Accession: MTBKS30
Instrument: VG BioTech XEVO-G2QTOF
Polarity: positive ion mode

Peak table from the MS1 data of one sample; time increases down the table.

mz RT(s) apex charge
141.956 240 1.9e2 -
341.062 240 1.6e2 -
113.962 240 1.5e2 -
121.099 240 1.2e2 -
355.102 241 4.1e2 -
634.204 241 2.5e2 -
181.122 241 2.4e2 -
857.339 241 4.0e2 -
249.110 241 2.5e2 -
153.127 241 2.0e2 -
199.990 241 1.5e2 -
167.106 243 2.7e2 -
224.163 243 2.0e2 -
446.171 243 1.6e2 -
611.152 243 1.6e2 -
891.317 243 1.6e2 -
183.103 243 1.3e2 -
572.276 244 3.9e2 -
227.167 244 3.3e2 -
916.231 244 1.9e2 -
175.151 244 2.3e2 -
221.115 244 1.2e2 -
761.260 245 3.7e2 -
285.635 245 2.2e2 -
135.117 245 1.8e2 -
533.254 246 3.1e2 -
227.160 246 2.5e2 -
314.144 246 2.3e2 -
622.275 246 1.6e2 -
193.165 246 1.6e2 -
147.927 246 1.5e2 -
981.350 247 4.3e2 -
447.090 247 4.0e2 -
141.959 247 2.3e2 -
210.155 247 2.1e2 -
193.158 249 4.4e2 -
654.258 249 1.4e2 -
839.306 251 3.3e2 -
205.119 251 2.5e2 -
251.128 251 1.8e2 -
654.161 252 4.6e2 -
821.296 252 3.7e2 1
625.161 252 2.3e2 -
328.163 252 1.9e2 -
121.099 252 1.6e2 -
211.129 252 1.3e2 -
308.088 252 1.2e2 -
189.127 252 1.8e2 -
596.188 252 1.8e2 -
163.114 253 3.6e2 -
221.154 253 2.7e2 -
613.197 253 2.5e2 -
251.135 253 2.2e2 -
139.111 253 1.8e2 -
191.106 253 1.8e2 -
233.120 253 4.4e2 -
130.967 253 3.6e2 -
595.194 253 3.1e2 -
636.237 253 2.9e2 -
205.125 253 2.2e2 -
648.210 253 1.9e2 -
179.107 253 1.5e2 -
235.131 253 1.2e2 -
187.112 253 1.2e2 -
304.051 254 2.1e2 -
125.060 254 1.9e2 -
399.198 254 1.8e2 -
625.198 254 1.8e2 -
549.159 254 1.4e2 -
163.109 254 1.3e2 -
169.976 255 3.8e2 -
158.001 255 2.8e2 -
582.224 255 2.1e2 -
177.051 255 2.1e2 -
301.042 255 1.4e2 -
435.162 256 4.4e2 -
357.100 256 2.9e2 -
325.067 256 2.4e2 -
652.243 256 2.3e2 -
154.992 256 1.8e2 -
853.296 256 1.7e2 -
916.263 256 1.5e2 -
604.236 256 1.3e2 -
225.150 256 3.4e2 -
197.118 256 3.2e2 -
207.065 256 1.6e2 -
127.036 256 1.4e2 -
611.176 257 2.5e2 -
193.159 257 2.4e2 -
373.139 257 2.0e2 -
302.630 257 1.4e2 -
852.288 257 2.0e2 -
109.102 257 1.9e2 -
605.259 257 1.6e2 -
291.094 259 3.4e2 -
666.221 259 3.1e2 -
255.154 259 2.5e2 -
858.352 259 2.2e2 -
181.121 259 2.0e2 -
547.220 259 1.8e2 -
